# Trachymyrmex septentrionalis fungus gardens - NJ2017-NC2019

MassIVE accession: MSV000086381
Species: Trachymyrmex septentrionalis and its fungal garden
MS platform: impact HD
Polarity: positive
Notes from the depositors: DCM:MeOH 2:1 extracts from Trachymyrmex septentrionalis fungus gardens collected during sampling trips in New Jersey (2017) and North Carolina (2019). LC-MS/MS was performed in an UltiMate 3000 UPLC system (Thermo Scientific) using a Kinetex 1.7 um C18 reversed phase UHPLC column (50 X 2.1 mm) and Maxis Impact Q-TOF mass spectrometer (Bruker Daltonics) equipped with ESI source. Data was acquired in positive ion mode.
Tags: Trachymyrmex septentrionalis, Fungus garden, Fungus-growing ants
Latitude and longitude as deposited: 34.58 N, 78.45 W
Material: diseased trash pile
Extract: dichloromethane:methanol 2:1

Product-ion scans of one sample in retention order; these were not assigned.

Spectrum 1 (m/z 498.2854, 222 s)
strong (>30%): 125.9969 337.2449 355.2555
medium (5-30%): 131.0611 133.0776 159.0955 169.0789 173.1115 185.1109 187.1314 191.1241 199.0935 199.1288 213.1486 319.2332 338.2443 462.2569 468.2877 480.2729 495.2364 496.2764 498.2783

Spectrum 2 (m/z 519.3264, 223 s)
strong (>30%): 147.9808 517.3128
medium (5-30%): 105.0419 133.0770 145.0785 161.1107 171.0959 187.1303 193.1032 201.1109 203.1238 215.1259 231.1212 467.2737 473.3221 481.2893 483.3069 499.3036 501.3083 516.3108 517.2404 517.2733

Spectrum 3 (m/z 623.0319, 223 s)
strong (>30%): 477.9855 540.0043 558.0151 623.0315
medium (5-30%): 289.9314 290.9153 331.9457 333.9398 351.9518 393.9636 413.9709 415.9656 455.9831 457.9798 475.9903 541.0073
weak (<5%): 269.9246 287.9371 291.9286 373.9563 478.9863 559.0181

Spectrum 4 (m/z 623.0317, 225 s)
strong (>30%): 477.9856 540.0038 623.0318
medium (5-30%): 289.9316 331.9440 351.9508 353.9478 393.9645 413.9707 415.9666 455.9827 457.9776 475.9892 478.9799 541.0062 558.0142
weak (<5%): 269.9232 287.9352 290.9152 311.9355 333.9410 373.9573

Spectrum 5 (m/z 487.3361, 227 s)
strong (>30%): 466.2757 467.2824 485.2854 487.3389
medium (5-30%): 119.0593 121.0746 135.0928 150.0698 156.0441 158.0585 159.0954 167.0845 168.0815 173.1117 175.1286 187.1287 436.2673 448.2647 453.3282 469.3277 471.3431 484.2870

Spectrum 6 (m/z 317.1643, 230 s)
strong (>30%): 171.0601 189.0723
medium (5-30%): 105.0423 129.0447 131.0637 143.0623 145.0418 147.0576 157.0450 163.0905 167.0671 181.0815 190.0757 195.0992 201.0719 209.1162 215.0894 227.1265 251.1635 271.1558 315.1846 317.1647

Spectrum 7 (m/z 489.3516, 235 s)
strong (>30%): 121.0743 453.3313 487.3009 487.3383
medium (5-30%): 107.0564 109.0737 123.0915 131.0612 133.0779 135.0933 145.0800 147.0945 159.0962 161.1102 173.1119 175.1287 185.1127 187.1286 201.1107 218.0840 469.3285 471.3337

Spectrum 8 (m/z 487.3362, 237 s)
strong (>30%): 487.3372
medium (5-30%): 109.0723 121.0754 123.0910 131.0595 133.0770 143.0612 145.0781 147.0949 149.1094 159.0960 173.1125 175.1279 187.1301 201.1451 205.1409 215.1275 451.3156 453.3294 469.3285 485.2817 485.3138

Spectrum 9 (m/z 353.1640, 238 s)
strong (>30%): 353.1653
medium (5-30%): 93.0411 105.0425 107.0560 109.0744 119.0602 143.0612 149.0754 159.0947 165.0660 173.1111 177.0717 197.1151 249.1261 251.1645 287.1877 351.2092
weak (<5%): 133.0771 145.0789 201.1456 320.2155 337.1703

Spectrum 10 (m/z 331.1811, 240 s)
strong (>30%): 203.0891
medium (5-30%): 143.0625 145.0420 157.0430 157.0797 159.0589 161.0743 171.0601 185.0762 188.0647 204.0921 215.0897 227.1276 229.1068 267.1616 313.1699 331.1807
weak (<5%): 160.0650 172.0652 189.0715 239.1283 285.1725

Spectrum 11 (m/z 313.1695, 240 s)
strong (>30%): 159.0585
medium (5-30%): 131.0609 143.0618 145.0419 145.0777 157.0789 160.0623 185.0768 211.0940 252.1371 267.1612 313.1682
weak (<5%): 93.0408 109.0734 129.0444 133.0757 171.0974 183.0968 195.1001 197.0783 197.1142 225.1106

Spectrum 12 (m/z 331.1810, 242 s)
strong (>30%): 165.0692 203.0886 331.1824
medium (5-30%): 93.0406 107.0583 109.0727 131.0596 143.0624 145.0409 145.0774 147.0575 157.0786 159.0595 161.0757 171.0585 189.0713 204.0907 211.1140 215.0930 229.1068 267.1602 313.1698

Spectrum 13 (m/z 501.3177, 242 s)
strong (>30%): 173.1127 205.1437 455.3114 483.3042 485.3221 499.2990 501.3140
medium (5-30%): 109.0736 121.0752 133.0789 145.0780 159.0950 175.1290 187.1324 191.1257 203.1282 215.1236 223.1516 232.1022 437.2958 465.2956 467.3106

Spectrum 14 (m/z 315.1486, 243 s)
strong (>30%): 187.0564
medium (5-30%): 157.0431 171.0590 188.0594 199.0580 213.0746 227.1267 315.1493
weak (<5%): 129.0447 131.0620 145.0417 149.0744 159.0596 173.0394 185.0774 197.0774 200.0606 201.0722 209.1169 214.0783 251.1287 269.1414

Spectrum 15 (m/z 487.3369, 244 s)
strong (>30%): 133.0767 159.0952 487.3383
medium (5-30%): 95.0557 107.0579 119.0589 121.0749 145.0786 161.1119 163.0902 173.1133 175.1293 185.1132 187.1266 189.1472 199.1307 201.1086 201.1461 203.1250 205.1410 217.1431 485.2947

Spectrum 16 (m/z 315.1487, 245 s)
strong (>30%): 187.0561 213.0735
medium (5-30%): 145.0417 149.0735 157.0428 159.0594 171.0601 188.0605 199.0577
weak (<5%): 123.0907 131.0603 155.0638 159.0947 197.1118 201.0713 211.1307 214.0765 227.1270 253.1812 269.1388 271.1904 315.1465

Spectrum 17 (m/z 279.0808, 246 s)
strong (>30%): 201.0283 219.0405 279.0805
medium (5-30%): 173.0314 202.0327 220.0434
weak (<5%): 91.0242 105.0417 121.0765 122.9755 154.0538 171.0154 174.0336 183.0141 203.0354

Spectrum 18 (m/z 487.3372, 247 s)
strong (>30%): 109.0747 119.0608 149.1113 159.0952 173.1123 177.0709 187.1297 201.1470 233.1375 317.2352 485.3214 487.3385
medium (5-30%): 95.0558 121.0750 133.0769 135.0925 145.0780 157.0775 161.1127 185.1143 203.1231 205.1421

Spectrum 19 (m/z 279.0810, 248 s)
strong (>30%): 201.0287 219.0406 279.0807
medium (5-30%): 173.0313 202.0314 220.0449
weak (<5%): 94.9757 108.0213 122.9729 128.0365 129.0451 131.0605 137.0736 157.0763 171.0132 174.0359 183.0165 191.0680 203.0344 221.0498

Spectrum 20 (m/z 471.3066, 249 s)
strong (>30%): 107.0578 109.0740 119.0598 121.0763 131.0609 133.0772 135.0949 147.0922 159.0955 161.0747 161.1105 173.1114 175.1281 187.1286 189.1447 201.1457 229.1419 247.1530 317.2385 455.3430 469.2713 471.3058

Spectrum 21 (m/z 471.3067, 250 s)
strong (>30%): 81.0381 95.0573 107.0588 119.0583 121.0752 133.0774 135.0942 145.0783 147.0933 151.0889 157.0806 159.0946 161.1122 175.1262 177.0713 187.1302 189.1453 201.1475 211.1289 450.2859 469.2893 471.3074

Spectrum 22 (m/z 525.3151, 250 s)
strong (>30%): 525.3145
medium (5-30%): 95.0549 522.3073 523.2969
weak (<5%): 81.0385 109.0722 140.0436 143.0822 145.0412 147.0202 171.0982 173.1148 213.1088 229.1460 259.1591 292.1461 405.2815 423.2125 487.2514 496.2940 505.2594 522.2747

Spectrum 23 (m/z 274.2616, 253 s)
strong (>30%): 274.2606
medium (5-30%): 88.0451 106.0592 256.2488
weak (<5%): 70.0317 102.0626 105.0420 117.0446 121.0755 129.0453 131.0593 145.0773 175.0891 212.2203 230.2326 257.2561

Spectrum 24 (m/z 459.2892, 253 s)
strong (>30%): 275.0981 441.2772 459.2883
medium (5-30%): 95.0559 109.0740 133.0777 136.0368 147.0931 159.0955 161.1109 173.1115 187.1301 197.1158 199.1293 205.1427 217.0937 276.1001 383.2643 439.3176 442.2845 443.2871 457.2892

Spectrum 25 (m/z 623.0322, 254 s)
strong (>30%): 477.9858 540.0039 558.0148 623.0326
medium (5-30%): 289.9314 331.9436 351.9520 393.9635 413.9704 415.9664 455.9836 457.9800 475.9894 541.0075 621.4170
weak (<5%): 287.9362 290.9145 291.9265 309.9403 333.9381 353.9467 395.9598

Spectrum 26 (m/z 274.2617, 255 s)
strong (>30%): 274.2613
medium (5-30%): 88.0461 106.0583 256.2488
weak (<5%): 70.0328 71.0523 102.0651 107.0576 137.0707 212.2195 230.2313 257.2520

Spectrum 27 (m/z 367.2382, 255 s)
strong (>30%): 367.2387
medium (5-30%): 91.0239 93.0426 107.0580 109.0723 119.0581 145.0769 147.0959 151.0923 173.1089 177.1097 267.1643 275.1899 289.1407 365.2200

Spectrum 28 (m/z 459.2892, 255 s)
strong (>30%): 275.0991 441.2762 442.2808 459.2884
medium (5-30%): 107.0581 133.0772 145.0797 149.1109 217.0860 276.1042 443.2839
weak (<5%): 119.0590 121.0769 123.0923 161.1136 173.1100 197.1133 199.1281 317.1253 401.2837 439.3153 457.2864

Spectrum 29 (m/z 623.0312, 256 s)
strong (>30%): 477.9854 540.0043 558.0153 623.0311
medium (5-30%): 289.9311 331.9456 351.9518 393.9647 413.9709 415.9663 455.9825 457.9797 475.9901 541.0057 621.4186
weak (<5%): 269.9255 290.9180 291.9297 333.9379 353.9481 373.9558 395.9604

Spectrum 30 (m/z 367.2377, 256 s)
strong (>30%): 367.2375
medium (5-30%): 107.0573 121.0738 159.0952 365.2183
weak (<5%): 107.0241 133.0770 134.0823 146.0500 147.0563 149.1077 151.0876 177.1062 183.0998 284.2816 365.1479 365.1802 365.2595

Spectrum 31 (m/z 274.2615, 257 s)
strong (>30%): 274.2614
medium (5-30%): 70.0323 88.0470 106.0583 256.2487
weak (<5%): 102.0619 117.0430 123.0943 147.0914 230.2342

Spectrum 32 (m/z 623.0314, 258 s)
strong (>30%): 477.9866 540.0043 623.0312
medium (5-30%): 289.9318 331.9458 351.9521 373.9560 393.9653 413.9712 415.9674 455.9822 457.9790 475.9899 541.0048 558.0149 621.4182
weak (<5%): 287.9350 290.9165 291.9276 329.9484 353.9474 478.9849

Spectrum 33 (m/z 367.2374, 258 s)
strong (>30%): 367.2369
medium (5-30%): 107.0595 253.1818 365.2271
weak (<5%): 147.0585 157.0792 195.0993 201.0734 241.1769

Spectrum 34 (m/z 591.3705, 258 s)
strong (>30%): 573.3600 591.3699
medium (5-30%): 407.1812 574.3630
weak (<5%): 95.0558 109.0404 161.1111 173.1152 267.1046 337.1530 349.1731 408.1841 409.1876 439.3150 515.3513 516.3560 533.3601 575.3701 588.3663 589.2830 589.3465

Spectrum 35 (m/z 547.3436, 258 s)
strong (>30%): 363.1548 529.3331 547.3421
medium (5-30%): 530.3373 544.4333 545.3093 545.4338
weak (<5%): 109.0760 119.0591 185.0754 204.0704 305.1484 357.1948 364.1539 365.1621 471.3244 489.3419 507.3122 527.2878 531.3352 544.2963 544.3309

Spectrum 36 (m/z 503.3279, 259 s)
strong (>30%): 119.0606 159.0960 175.1291 187.1304 191.1235 203.1260 249.1349 267.1448 319.1234 439.3153 455.3160 467.3127 483.3046 485.3089 501.2727 501.3141
medium (5-30%): 145.0772 147.0955 193.1054 205.1436 437.3013 500.3473

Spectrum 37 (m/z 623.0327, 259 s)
strong (>30%): 477.9858 540.0043 623.0323
medium (5-30%): 289.9319 331.9440 351.9496 393.9637 413.9706 415.9673 455.9830 475.9899 541.0061 558.0165 621.4181
weak (<5%): 269.9266 353.9458 373.9562 395.9598 457.9797

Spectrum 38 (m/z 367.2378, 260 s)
strong (>30%): 367.2365
medium (5-30%): 93.0399 95.0561 121.0751 253.1853 365.2562
weak (<5%): 121.0377 152.0858 262.1399 263.1083 365.1816

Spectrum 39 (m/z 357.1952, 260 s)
strong (>30%): 357.1949
medium (5-30%): 109.0750 155.0637 159.0958 173.1138 211.1316 253.1800 254.1811 344.0478
weak (<5%): 79.0229 93.0391 97.0746 105.0068 105.0440 121.0749 133.0774 183.0999 197.1170 299.1869 328.0484 329.0142 355.1832

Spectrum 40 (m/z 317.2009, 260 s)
strong (>30%): 149.0732
medium (5-30%): 93.0395 105.0434 107.0570 119.0596 121.0761 131.0615 133.0381 133.0755 143.0637 145.0805 147.0946 150.0770 159.0938 171.0964 189.1090 195.0847 197.1145 201.1093 253.1810 271.1909 317.1994

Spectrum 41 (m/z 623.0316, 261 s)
strong (>30%): 477.9861 540.0043 623.0317
medium (5-30%): 289.9323 331.9447 351.9522 393.9641 413.9710 415.9666 455.9836 475.9895 541.0070 558.0151 621.4197
weak (<5%): 290.9174 291.9281 353.9477 373.9565 395.9622 457.9774 478.9842 559.0187

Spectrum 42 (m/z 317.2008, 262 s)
strong (>30%): 149.0740
medium (5-30%): 95.0567 107.0578 119.0591 121.0763 131.0611 145.0792 147.0588 147.0936 150.0774 155.0621 159.0974 161.1091 163.0910 169.0822 173.1137 187.1283 189.1089 197.1151 201.1483 253.1815 271.1892

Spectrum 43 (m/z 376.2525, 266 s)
strong (>30%): 302.1755 376.2523
medium (5-30%): 209.1114 218.1125 275.1631 292.1903 293.1754 303.1787
weak (<5%): 108.0173 125.0454 126.0296 191.0988 208.1264 210.0965 219.0968 274.1778 276.1656 294.1780 304.1773 343.2151 358.2416 359.2448

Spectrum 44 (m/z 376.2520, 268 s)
strong (>30%): 302.1758 376.2518
medium (5-30%): 208.1286 209.1117 218.1121 275.1625 292.1906 293.1763
weak (<5%): 105.0433 125.0471 126.0317 157.0792 191.0995 210.0982 210.1131 219.0974 276.1670 294.1760 303.1775 320.1869 358.2417 359.2430

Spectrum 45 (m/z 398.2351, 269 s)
strong (>30%): 398.2350
medium (5-30%): 182.1343
weak (<5%): 95.0571 137.0735 147.0931 173.1103 197.1145 309.0898 357.1969 395.3165 396.3026

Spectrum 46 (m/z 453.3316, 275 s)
strong (>30%): 177.1449 187.1291 201.1458 205.1416
medium (5-30%): 107.0582 109.0739 119.0590 121.0765 133.0770 135.0933 145.0783 147.0934 149.1099 159.0949 161.1116 173.1132 175.1282 189.1444 203.1606 206.1443 213.1461 407.3270

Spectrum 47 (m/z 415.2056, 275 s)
strong (>30%): 119.0592
medium (5-30%): 91.0244 107.0578 120.0633 135.0559
weak (<5%): 69.0004 83.0179 93.0400 105.0397 117.0432 133.0387 149.0724 173.0760 173.1136 183.0926 413.2443

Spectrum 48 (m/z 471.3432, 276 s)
strong (>30%): 175.1286 177.1440 187.1294 189.1457 201.1458 205.1407
medium (5-30%): 107.0582 119.0591 121.0751 133.0769 135.0925 145.0780 147.0938 159.0954 161.1103 163.0908 163.1277 173.1118 202.1485 203.1614 407.3242 425.3364

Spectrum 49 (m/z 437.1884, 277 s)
strong (>30%): 437.1905
medium (5-30%): 95.0591 107.0580 109.0739 121.0765 123.0937 133.0771 135.0918 147.0927 159.0948 161.1095 163.0510 163.0910 175.1251 187.1294 201.1443 203.1701 213.1481 227.1652 247.0710 369.1876 435.3165

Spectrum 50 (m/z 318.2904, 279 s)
strong (>30%): 264.2551 270.2665 282.2662 300.2785
medium (5-30%): 60.0113 93.0401 95.0565 97.0720 107.0568 109.0735 121.0740 252.2544 254.2708 265.2550 283.2709 301.2828 318.2892
weak (<5%): 67.0218 81.0388 147.0944 253.2561 256.2520

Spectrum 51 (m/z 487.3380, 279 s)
strong (>30%): 485.3222
medium (5-30%): 119.0607 121.0752 135.0925 145.0783 147.0940 173.1114 175.1278 187.1300 189.1466 199.1314 201.1463 203.1268 205.1400 215.1246 271.1924 441.3319 451.3156 467.3139 469.3252 484.3154 487.3346

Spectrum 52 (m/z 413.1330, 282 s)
strong (>30%): 119.0597 277.0728
medium (5-30%): 91.0246 107.0574 119.0227 120.0623 131.0248 133.0415 135.0568 147.0200 203.0694 209.0791 221.0795 231.0690 278.0785 367.1234
weak (<5%): 105.0422 117.0424 207.0662 222.0824 229.0596 249.0754

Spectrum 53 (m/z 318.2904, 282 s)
strong (>30%): 252.2534 270.2661 282.2672 300.2791
medium (5-30%): 60.0106 81.0386 83.0550 95.0570 109.0730 121.0755 163.0894 254.2689 255.2738 256.2515 264.2552 283.2698 318.2891
weak (<5%): 79.0219 105.0435 123.0903 271.2696 284.2751

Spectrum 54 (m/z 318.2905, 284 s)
strong (>30%): 270.2643 282.2655
medium (5-30%): 60.0104 95.0556 117.0434 121.0754 145.0781 149.0370 155.0639 171.0983 197.1161 211.1307 252.2574 253.1776 254.1879 256.2535 261.1358 264.2539 271.1946 283.2732 300.2791 318.2926

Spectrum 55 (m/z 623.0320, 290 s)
strong (>30%): 477.9850 540.0040 558.0145 623.0319
medium (5-30%): 269.9250 289.9306 291.9282 331.9456 351.9519 393.9628 413.9709 415.9672 455.9841 457.9782 475.9904 541.0070
weak (<5%): 287.9372 290.9158 311.9376 333.9406 353.9474 559.0188

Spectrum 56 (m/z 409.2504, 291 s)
strong (>30%): 169.0265 281.1234 321.1570
medium (5-30%): 121.0758 131.0619 156.0165 170.0325 183.0437 225.0899 280.1530 293.1641 322.1599 407.2394 409.2513
weak (<5%): 139.0109 153.0295 211.0744 226.1011 241.0938 282.1212 312.1440

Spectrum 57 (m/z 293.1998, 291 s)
strong (>30%): 293.1990
medium (5-30%): 93.0403 95.0198 121.0387 151.0903 165.1069 177.1069
weak (<5%): 81.0398 91.0219 95.0556 105.0415 117.0463 119.0587 120.0644 131.0587 133.0790 160.1037 164.0980 166.1110 171.0953 191.1236 199.1359

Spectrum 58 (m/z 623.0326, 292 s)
strong (>30%): 477.9863 540.0042 558.0150 623.0322
medium (5-30%): 289.9309 331.9447 351.9515 393.9637 413.9713 415.9664 455.9841 457.9796 475.9903 541.0070
weak (<5%): 269.9238 287.9356 290.9158 349.9561 352.9372 353.9483 395.9579 559.0173

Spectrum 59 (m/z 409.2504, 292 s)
strong (>30%): 169.0263 281.1251 321.1575
medium (5-30%): 96.9987 105.0435 129.0428 135.0540 139.0113 156.0178 159.0934 183.0440 188.0127 208.1138 211.0781 259.1924 266.1531 280.1511 282.1284 322.1621 368.2711 407.2334 409.2497

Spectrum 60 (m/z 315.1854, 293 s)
strong (>30%): 187.0926
medium (5-30%): 131.0610 145.0419 147.0575 157.0430 171.0600 188.0964 199.0934 209.1154 213.1102 227.1270 315.1843
weak (<5%): 117.0422 129.0450 147.0937 171.0968 172.0654 173.0761 197.1171 201.1078 214.1155 269.1773
